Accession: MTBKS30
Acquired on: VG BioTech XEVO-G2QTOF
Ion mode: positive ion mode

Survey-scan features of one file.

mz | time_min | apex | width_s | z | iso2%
224.163 | 7.88 | 3.0e2 | 4 | - | -
648.209 | 7.88 | 2.4e2 | 2 | - | -
186.958 | 7.88 | 1.6e2 | 5 | - | -
156.992 | 7.89 | 1.8e2 | 4 | - | -
281.251 | 7.89 | 1.9e2 | 3 | - | -
251.199 | 7.90 | 2.2e2 | 2 | - | -
153.124 | 7.90 | 1.4e2 | 3 | - | -
90.506 | 7.90 | 3.0e2 | 7 | - | -
353.084 | 7.91 | 1.6e2 | 1 | - | -
190.960 | 7.91 | 1.6e2 | 7 | - | -
186.979 | 7.91 | 1.3e2 | 3 | - | -
154.989 | 7.91 | 1.3e2 | 3 | - | -
186.955 | 7.91 | 1.9e2 | 1 | - | -
281.245 | 7.92 | 2.2e2 | 6 | - | -
112.516 | 7.92 | 1.9e2 | 4 | - | -
153.128 | 7.92 | 1.5e2 | 2 | - | -
158.985 | 7.92 | 1.3e2 | 3 | - | -
140.999 | 7.92 | 1.3e2 | 4 | - | -
128.951 | 7.93 | 1.3e2 | 3 | - | -
130.963 | 7.93 | 1.2e2 | 1 | - | -
295.222 | 7.93 | 1.4e2 | 4 | - | -
158.961 | 7.94 | 4.4e2 | 6 | - | -
111.521 | 7.94 | 3.2e2 | 15 | - | -
381.079 | 7.94 | 1.2e2 | 3 | - | -
90.503 | 7.94 | 2.9e2 | 4 | - | -
648.208 | 7.94 | 1.5e2 | 3 | - | -
186.958 | 7.94 | 1.5e2 | 3 | - | -
147.931 | 7.94 | 1.4e2 | 5 | - | -
224.166 | 7.97 | 2.9e2 | 4 | - | -
199.173 | 7.97 | 2.5e2 | 3 | - | -
648.222 | 7.97 | 2.1e2 | 4 | - | -
186.985 | 7.97 | 2.1e2 | 2 | - | -
355.106 | 7.97 | 1.3e2 | 4 | - | -
148.058 | 7.97 | 1.3e2 | 5 | - | -
131.535 | 7.97 | 1.5e2 | 3 | - | -
142.123 | 7.97 | 1.3e2 | 3 | - | -
282.256 | 7.98 | 1.9e2 | 2 | - | -
251.197 | 7.98 | 1.3e2 | 5 | - | -
225.189 | 7.98 | 1.3e2 | 6 | - | -
188.957 | 7.99 | 2.1e2 | 4 | - | -
153.125 | 7.99 | 1.3e2 | 4 | - | -
511.199 | 7.99 | 3.7e2 | 3 | - | -
90.508 | 7.99 | 3.0e2 | 2 | - | -
295.227 | 7.99 | 2.0e2 | 4 | - | -
269.212 | 7.99 | 1.8e2 | 6 | - | -
648.209 | 7.99 | 1.7e2 | 1 | - | -
281.245 | 8.00 | 3.7e2 | 3 | - | -
355.099 | 8.00 | 1.7e2 | 3 | - | -
148.062 | 8.00 | 1.6e2 | 1 | - | -
227.200 | 8.00 | 1.3e2 | 1 | - | -
224.161 | 8.01 | 1.4e2 | 2 | - | -
149.932 | 8.01 | 2.2e2 | 2 | - | -
110.020 | 8.02 | 3.3e2 | 2 | - | -
130.050 | 8.02 | 2.0e2 | 6 | - | -
182.964 | 8.02 | 1.3e2 | 3 | - | -
463.250 | 8.02 | 1.4e2 | 3 | - | -
648.223 | 8.02 | 1.3e2 | 2 | - | -
102.034 | 8.02 | 1.2e2 | 7 | - | -
495.237 | 8.03 | 1.4e2 | 2 | - | -
111.518 | 8.03 | 1.4e2 | 2 | - | -
130.969 | 8.03 | 1.4e2 | 1 | - | -
91.503 | 8.04 | 1.8e2 | 2 | - | -
527.189 | 8.04 | 1.6e2 | 5 | - | -
165.982 | 8.04 | 1.4e2 | 1 | - | -
135.118 | 8.04 | 1.2e2 | 2 | - | -
176.088 | 8.04 | 1.2e2 | 3 | - | -
224.167 | 8.05 | 2.5e2 | 3 | - | -
90.508 | 8.05 | 2.4e2 | 1 | - | -
94.043 | 8.05 | 1.4e2 | 7 | - | -
295.229 | 8.05 | 2.9e2 | 2 | - | -
188.978 | 8.05 | 1.2e2 | 2 | - | -
297.246 | 8.05 | 1.7e2 | 2 | - | -
147.933 | 8.05 | 1.5e2 | 4 | - | -
171.149 | 8.05 | 1.4e2 | 4 | - | -
355.106 | 8.06 | 1.7e2 | 2 | - | -
547.222 | 8.06 | 1.5e2 | 3 | - | -
90.504 | 8.07 | 2.6e2 | 6 | - | -
147.929 | 8.07 | 1.5e2 | 3 | - | -
190.957 | 8.07 | 1.2e2 | 2 | - | -
186.955 | 8.07 | 1.6e2 | 5 | - | -
251.197 | 8.07 | 1.3e2 | 3 | - | -
449.106 | 8.08 | 3.3e2 | 5 | - | -
491.255 | 8.08 | 4.1e2 | 2 | - | -
171.144 | 8.08 | 1.9e2 | 4 | - | -
163.041 | 8.09 | 3.8e2 | 2 | - | -
153.128 | 8.09 | 2.0e2 | 1 | - | -
547.205 | 8.09 | 3.2e2 | 3 | - | -
112.519 | 8.09 | 1.9e2 | 5 | - | -
149.931 | 8.09 | 1.6e2 | 3 | - | -
491.240 | 8.10 | 3.6e2 | 4 | - | -
186.980 | 8.10 | 1.9e2 | 3 | - | -
547.214 | 8.10 | 4.0e2 | 4 | - | -
295.221 | 8.10 | 2.6e2 | 1 | - | -
431.209 | 8.10 | 2.4e2 | 4 | - | -
213.185 | 8.10 | 1.8e2 | 1 | - | -
91.506 | 8.10 | 1.4e2 | 4 | - | -
190.958 | 8.11 | 2.9e2 | 3 | - | -
130.047 | 8.11 | 2.0e2 | 5 | - | -
224.168 | 8.11 | 1.9e2 | 3 | - | -
160.094 | 8.11 | 1.2e2 | 2 | - | -
186.983 | 8.14 | 1.9e2 | 2 | - | -
142.120 | 8.14 | 1.5e2 | 3 | - | -
102.034 | 8.14 | 1.5e2 | 3 | - | -
251.140 | 8.14 | 1.3e2 | 3 | - | -
158.000 | 8.14 | 1.4e2 | 3 | - | -
147.933 | 8.14 | 1.2e2 | 6 | - | -
511.200 | 8.15 | 1.4e2 | 7 | - | -
295.221 | 8.15 | 1.3e2 | 2 | - | -
527.200 | 8.15 | 1.2e2 | 4 | - | -
199.169 | 8.15 | 1.4e2 | 4 | - | -
511.191 | 8.15 | 1.4e2 | 1 | - | -
112.515 | 8.15 | 1.3e2 | 2 | - | -
163.039 | 8.15 | 5.5e2 | 9 | - | -
227.198 | 8.15 | 1.2e2 | 3 | - | -
224.160 | 8.16 | 1.8e2 | 4 | - | -
648.222 | 8.16 | 1.2e2 | 2 | - | -
279.223 | 8.17 | 1.3e2 | 2 | - | -
169.978 | 8.17 | 1.4e2 | 2 | - | -
153.129 | 8.17 | 1.7e2 | 2 | - | -
226.180 | 8.17 | 1.2e2 | 2 | - | -
224.163 | 8.18 | 2.2e2 | 2 | - | -
186.954 | 8.18 | 1.7e2 | 4 | - | -
171.149 | 8.18 | 1.5e2 | 5 | - | -
142.125 | 8.18 | 1.3e2 | 2 | - | -
449.106 | 8.19 | 3.6e2 | 4 | - | -
251.202 | 8.19 | 2.1e2 | 2 | - | -
251.139 | 8.19 | 1.7e2 | 3 | - | -
295.230 | 8.19 | 1.5e2 | 4 | - | -
195.991 | 8.19 | 1.4e2 | 4 | - | -
139.987 | 8.19 | 3.0e2 | 2 | - | -
149.131 | 8.19 | 1.6e2 | 2 | - | -
141.981 | 8.20 | 1.7e2 | 4 | - | -
149.929 | 8.20 | 1.5e2 | 3 | - | -
102.034 | 8.20 | 1.5e2 | 3 | - | -
158.003 | 8.20 | 1.4e2 | 6 | - | -
94.045 | 8.20 | 1.3e2 | 1 | - | -
163.030 | 8.21 | 1.4e2 | 1 | - | -
139.990 | 8.21 | 2.6e2 | 1 | - | -
648.209 | 8.21 | 2.2e2 | 4 | - | -
130.050 | 8.21 | 1.9e2 | 8 | - | -
190.957 | 8.21 | 1.3e2 | 2 | - | -
281.251 | 8.21 | 3.2e2 | 2 | - | -
355.098 | 8.22 | 1.3e2 | 3 | - | -
253.212 | 8.22 | 1.3e2 | 1 | - | -
511.194 | 8.22 | 1.2e2 | 2 | - | -
224.161 | 8.23 | 2.6e2 | 1 | - | -
460.271 | 8.23 | 1.3e2 | 1 | - | -
415.210 | 8.23 | 2.2e2 | 4 | - | -
186.979 | 8.23 | 2.2e2 | 2 | - | -
449.097 | 8.23 | 1.6e2 | 2 | - | -
227.200 | 8.23 | 1.4e2 | 2 | - | -
251.203 | 8.24 | 1.5e2 | 3 | - | -
602.263 | 8.24 | 1.2e2 | 2 | - | -
147.076 | 8.24 | 1.2e2 | 5 | - | -
142.122 | 8.25 | 2.6e2 | 1 | - | -
112.518 | 8.25 | 2.5e2 | 3 | - | -
223.985 | 8.25 | 1.5e2 | 3 | - | -
213.184 | 8.25 | 1.5e2 | 5 | - | -
156.991 | 8.26 | 1.9e2 | 1 | - | -
269.215 | 8.26 | 1.4e2 | 2 | - | -
171.149 | 8.26 | 1.2e2 | 7 | - | -
111.520 | 8.26 | 3.5e2 | 4 | - | -
279.236 | 8.26 | 2.9e2 | 1 | - | -
335.195 | 8.26 | 2.3e2 | 1 | - | -
94.044 | 8.26 | 1.7e2 | 2 | - | -
195.989 | 8.26 | 1.3e2 | 2 | - | -
147.930 | 8.27 | 1.7e2 | 2 | - | -
195.993 | 8.27 | 1.4e2 | 4 | - | -
188.960 | 8.27 | 1.3e2 | 3 | - | -
158.959 | 8.27 | 4.6e2 | 4 | - | -
113.015 | 8.27 | 2.8e2 | 2 | - | -
211.169 | 8.28 | 1.2e2 | 3 | - | -
111.116 | 8.28 | 1.5e2 | 4 | - | -
648.220 | 8.29 | 1.6e2 | 3 | - | -
527.190 | 8.29 | 1.4e2 | 3 | - | -
579.263 | 8.29 | 2.3e2 | 4 | - | -
141.984 | 8.29 | 2.2e2 | 6 | - | -
163.042 | 8.31 | 4.1e2 | 3 | - | -
295.222 | 8.31 | 2.4e2 | 3 | - | -
251.199 | 8.31 | 2.0e2 | 3 | - | -
142.119 | 8.31 | 1.4e2 | 3 | - | -
165.983 | 8.32 | 1.2e2 | 5 | - | -
281.244 | 8.32 | 3.6e2 | 6 | - | -
153.127 | 8.32 | 1.9e2 | 4 | - | -
199.175 | 8.33 | 2.4e2 | 4 | - | -
112.518 | 8.33 | 2.3e2 | 1 | - | -
91.501 | 8.33 | 1.7e2 | 1 | - | -
140.995 | 8.33 | 1.4e2 | 5 | - | -
199.170 | 8.33 | 1.8e2 | 1 | - | -
99.512 | 8.33 | 1.4e2 | 2 | - | -
130.051 | 8.34 | 2.2e2 | 8 | - | -
295.227 | 8.34 | 1.5e2 | 1 | - | -
158.962 | 8.34 | 4.0e2 | 1 | - | -
188.959 | 8.34 | 1.7e2 | 3 | - | -
156.990 | 8.35 | 1.9e2 | 3 | - | -
130.047 | 8.35 | 1.3e2 | 2 | - | -
353.204 | 8.35 | 1.2e2 | 1 | - | -
185.152 | 8.36 | 1.2e2 | 2 | - | -
297.238 | 8.36 | 2.1e2 | 3 | - | -
223.987 | 8.36 | 2.0e2 | 3 | - | -
224.163 | 8.37 | 3.8e2 | 3 | - | -
225.182 | 8.37 | 1.3e2 | 3 | - | -
648.223 | 8.37 | 1.2e2 | 3 | - | -
355.103 | 8.37 | 1.2e2 | 2 | - | -
135.115 | 8.38 | 1.2e2 | 2 | - | -
279.232 | 8.38 | 4.4e2 | 4 | - | -
131.533 | 8.38 | 1.6e2 | 2 | - | -
158.005 | 8.38 | 1.5e2 | 3 | - | -
648.202 | 8.39 | 1.7e2 | 4 | - | -
151.036 | 8.39 | 1.7e2 | 2 | - | -
195.993 | 8.39 | 1.5e2 | 3 | - | -
190.953 | 8.39 | 1.2e2 | 1 | - | -
335.205 | 8.39 | 1.6e2 | 1 | - | -
156.986 | 8.39 | 1.4e2 | 1 | - | -
139.988 | 8.40 | 3.8e2 | 3 | - | -
335.199 | 8.40 | 1.5e2 | 3 | - | -
94.044 | 8.40 | 1.4e2 | 2 | - | -
367.154 | 8.40 | 1.3e2 | 2 | - | -
111.521 | 8.41 | 5.0e2 | 2 | - | -
130.967 | 8.41 | 1.5e2 | 3 | - | -
224.165 | 8.41 | 3.3e2 | 5 | - | -
449.099 | 8.41 | 3.2e2 | 3 | - | -
223.989 | 8.41 | 2.3e2 | 2 | - | -
90.505 | 8.42 | 3.4e2 | 2 | - | -
297.243 | 8.42 | 2.7e2 | 10 | - | -
149.931 | 8.42 | 1.6e2 | 3 | - | -
449.113 | 8.42 | 2.7e2 | 3 | - | -
227.202 | 8.42 | 2.2e2 | 1 | - | -
186.956 | 8.42 | 1.3e2 | 3 | - | -
148.058 | 8.42 | 1.2e2 | 3 | - | -
102.031 | 8.43 | 1.9e2 | 2 | - | -
355.099 | 8.43 | 2.8e2 | 2 | - | -
140.996 | 8.43 | 1.9e2 | 2 | - | -
188.960 | 8.43 | 1.7e2 | 1 | - | -
151.039 | 8.43 | 1.5e2 | 6 | - | -
176.089 | 8.44 | 1.6e2 | 3 | - | -
186.980 | 8.45 | 3.0e2 | 5 | - | -
160.098 | 8.45 | 1.5e2 | 10 | - | -
648.216 | 8.45 | 2.0e2 | 3 | - | -
111.517 | 8.45 | 1.6e2 | 3 | - | -
213.186 | 8.45 | 1.4e2 | 3 | - | -
113.019 | 8.45 | 1.7e2 | 3 | - | -
153.127 | 8.45 | 1.5e2 | 5 | - | -
110.019 | 8.49 | 3.0e2 | 8 | - | -
527.187 | 8.49 | 1.5e2 | 5 | 1 | -
198.182 | 8.50 | 2.6e2 | 3 | - | -
224.162 | 8.50 | 2.1e2 | 4 | - | -
190.960 | 8.50 | 2.1e2 | 7 | - | -
449.112 | 8.51 | 4.1e2 | 4 | - | -
148.060 | 8.51 | 2.3e2 | 2 | - | -
130.050 | 8.51 | 1.6e2 | 5 | - | -
140.992 | 8.51 | 1.5e2 | 2 | - | -
353.086 | 8.51 | 1.3e2 | 2 | - | -
198.688 | 8.51 | 1.3e2 | 3 | - | -
565.415 | 8.53 | 1.3e2 | 1 | - | -
147.932 | 8.53 | 1.3e2 | 3 | - | -
91.504 | 8.54 | 1.6e2 | 4 | - | -
149.928 | 8.54 | 1.5e2 | 3 | - | -
147.926 | 8.54 | 1.2e2 | 4 | - | -
518.326 | 8.54 | 1.2e2 | 4 | - | -
112.521 | 8.54 | 2.9e2 | 1 | - | -
139.985 | 8.54 | 2.9e2 | 2 | - | -
110.021 | 8.54 | 2.3e2 | 2 | - | -
297.249 | 8.54 | 2.0e2 | 1 | - | -
130.965 | 8.55 | 1.4e2 | 2 | - | -
449.103 | 8.55 | 3.1e2 | 2 | - | -
130.051 | 8.55 | 1.7e2 | 2 | - | -
140.992 | 8.55 | 1.7e2 | 2 | - | -
279.234 | 8.56 | 4.6e2 | 2 | - | -
186.980 | 8.56 | 1.7e2 | 1 | - | -
131.533 | 8.57 | 1.8e2 | 2 | - | -
90.506 | 8.57 | 3.8e2 | 2 | - | -
153.124 | 8.57 | 1.4e2 | 2 | - | -
91.500 | 8.58 | 1.2e2 | 3 | - | -
190.958 | 8.58 | 2.6e2 | 2 | - | -
171.146 | 8.58 | 1.6e2 | 3 | - | -
156.990 | 8.59 | 2.1e2 | 8 | - | -
158.957 | 8.59 | 1.8e2 | 3 | - | -
178.992 | 8.59 | 1.2e2 | 3 | - | -
110.020 | 8.59 | 2.5e2 | 2 | - | -
293.217 | 8.59 | 2.2e2 | 2 | - | -
186.986 | 8.59 | 1.7e2 | 2 | - | -
148.058 | 8.59 | 1.6e2 | 2 | - | -
113.014 | 8.60 | 2.1e2 | 1 | - | -
251.136 | 8.60 | 1.7e2 | 5 | - | -
90.510 | 8.60 | 1.4e2 | 2 | - | -
251.202 | 8.60 | 1.3e2 | 4 | - | -
355.102 | 8.60 | 1.7e2 | 5 | - | -
94.044 | 8.60 | 1.3e2 | 7 | - | -
213.187 | 8.61 | 2.6e2 | 2 | - | -
227.199 | 8.61 | 1.9e2 | 2 | - | -
158.962 | 8.62 | 3.7e2 | 1 | - | -
421.238 | 8.62 | 1.6e2 | 4 | - | -
130.047 | 8.62 | 1.6e2 | 2 | - | -
293.210 | 8.63 | 3.6e2 | 3 | - | -
224.164 | 8.63 | 2.8e2 | 11 | - | -
295.222 | 8.63 | 1.6e2 | 3 | - | -
142.123 | 8.63 | 1.4e2 | 3 | - | -
648.214 | 8.63 | 1.4e2 | 1 | - | -
381.086 | 8.63 | 1.3e2 | 3 | - | -
223.990 | 8.63 | 2.3e2 | 4 | - | -
91.501 | 8.66 | 2.3e2 | 3 | - | -
184.981 | 8.66 | 3.1e2 | 4 | - | -
281.248 | 8.66 | 2.7e2 | 4 | - | -
297.244 | 8.67 | 2.2e2 | 1 | - | -
160.095 | 8.67 | 1.3e2 | 4 | - | -
186.955 | 8.67 | 1.5e2 | 5 | - | -
147.929 | 8.67 | 1.2e2 | 4 | - | -
149.929 | 8.68 | 1.6e2 | 1 | - | -
91.505 | 8.68 | 2.2e2 | 2 | - | -
182.960 | 8.68 | 1.7e2 | 2 | - | -
186.980 | 8.68 | 2.3e2 | 1 | - | -
130.050 | 8.68 | 1.8e2 | 4 | - | -
188.960 | 8.68 | 1.5e2 | 2 | - | -
297.239 | 8.69 | 2.0e2 | 2 | - | -
188.955 | 8.69 | 1.6e2 | 6 | - | -
190.955 | 8.69 | 1.2e2 | 4 | - | -
158.962 | 8.69 | 2.2e2 | 5 | - | -
449.115 | 8.69 | 2.2e2 | 5 | - | -
141.986 | 8.69 | 2.1e2 | 5 | - | -
281.246 | 8.70 | 2.0e2 | 4 | 1 | -
148.061 | 8.70 | 1.2e2 | 3 | - | -
102.033 | 8.70 | 1.7e2 | 1 | - | -
140.995 | 8.70 | 1.6e2 | 6 | - | -
147.932 | 8.70 | 2.0e2 | 5 | - | -
227.202 | 8.70 | 1.9e2 | 2 | - | -
279.237 | 8.70 | 1.3e2 | 3 | - | -
213.184 | 8.70 | 1.2e2 | 3 | - | -
130.966 | 8.71 | 1.3e2 | 2 | - | -
449.103 | 8.71 | 2.6e2 | 2 | - | -
110.019 | 8.71 | 2.5e2 | 2 | - | -
450.113 | 8.71 | 1.7e2 | 1 | - | -
149.931 | 8.71 | 1.5e2 | 4 | - | -
195.993 | 8.71 | 1.2e2 | 5 | - | -
297.251 | 8.72 | 1.8e2 | 2 | - | -
94.046 | 8.72 | 1.2e2 | 2 | - | -
131.533 | 8.72 | 1.7e2 | 2 | - | -
437.263 | 8.72 | 1.4e2 | 1 | - | -
149.927 | 8.72 | 1.3e2 | 3 | - | -
335.197 | 8.72 | 2.0e2 | 5 | - | -
156.990 | 8.73 | 1.8e2 | 2 | - | -
176.091 | 8.73 | 1.4e2 | 6 | - | -
139.988 | 8.73 | 5.5e2 | 4 | - | -
153.124 | 8.73 | 1.6e2 | 1 | - | -
523.275 | 8.74 | 2.3e2 | 4 | - | -
329.254 | 8.74 | 1.8e2 | 1 | - | -
142.120 | 8.74 | 1.4e2 | 3 | - | -
101.068 | 8.74 | 1.3e2 | 1 | - | -
130.047 | 8.74 | 1.2e2 | 2 | - | -
148.063 | 8.74 | 1.2e2 | 1 | - | -
165.982 | 8.74 | 1.2e2 | 4 | - | -
449.103 | 8.75 | 3.1e2 | 4 | - | -
297.240 | 8.75 | 2.2e2 | 3 | - | -
648.205 | 8.75 | 1.5e2 | 6 | - | -
295.230 | 8.75 | 1.5e2 | 2 | - | -
224.164 | 8.76 | 2.9e2 | 2 | - | -
182.960 | 8.76 | 2.8e2 | 1 | - | -
131.532 | 8.76 | 2.2e2 | 1 | - | -
223.989 | 8.76 | 1.3e2 | 3 | - | -
523.265 | 8.76 | 1.5e2 | 2 | - | -
437.276 | 8.76 | 1.3e2 | 3 | - | -
227.196 | 8.76 | 1.5e2 | 3 | - | -
143.958 | 8.76 | 1.2e2 | 2 | - | -
171.147 | 8.77 | 2.3e2 | 2 | - | -
156.988 | 8.77 | 1.5e2 | 2 | - | -
186.982 | 8.77 | 3.0e2 | 1 | - | -
188.957 | 8.77 | 1.4e2 | 2 | - | -
113.101 | 8.77 | 1.3e2 | 2 | - | -
279.234 | 8.78 | 3.8e2 | 2 | - | -
186.953 | 8.78 | 1.6e2 | 1 | - | -
148.058 | 8.78 | 2.4e2 | 1 | - | -
158.961 | 8.79 | 1.8e2 | 7 | - | -
251.139 | 8.79 | 1.6e2 | 3 | - | -
186.979 | 8.81 | 2.1e2 | 3 | - | -
281.251 | 8.81 | 1.9e2 | 4 | - | -
147.928 | 8.81 | 1.6e2 | 3 | - | -
527.193 | 8.81 | 1.5e2 | 4 | - | -
164.042 | 8.83 | 1.4e2 | 3 | - | -
140.996 | 8.84 | 1.6e2 | 2 | - | -
149.930 | 8.84 | 1.3e2 | 3 | - | -
141.985 | 8.84 | 1.2e2 | 2 | - | -
279.229 | 8.84 | 2.6e2 | 3 | - | -
186.982 | 8.85 | 2.7e2 | 5 | - | -
90.505 | 8.85 | 3.6e2 | 5 | - | -
224.164 | 8.85 | 2.9e2 | 5 | - | -
188.962 | 8.85 | 1.9e2 | 2 | - | -
148.061 | 8.86 | 1.3e2 | 2 | - | -
142.120 | 8.86 | 1.3e2 | 1 | - | -
223.989 | 8.86 | 2.7e2 | 2 | - | -
130.050 | 8.86 | 2.6e2 | 2 | - | -
102.034 | 8.86 | 1.4e2 | 2 | - | -
171.152 | 8.86 | 1.6e2 | 3 | - | -
141.981 | 8.86 | 1.6e2 | 2 | - | -
342.300 | 8.86 | 1.6e2 | 1 | - | -
147.075 | 8.86 | 1.4e2 | 1 | - | -
91.499 | 8.86 | 1.3e2 | 2 | - | -
110.021 | 8.87 | 2.8e2 | 2 | - | -
297.243 | 8.87 | 2.6e2 | 7 | - | -
355.107 | 8.87 | 1.6e2 | 2 | - | -
163.041 | 8.87 | 3.8e2 | 3 | - | -
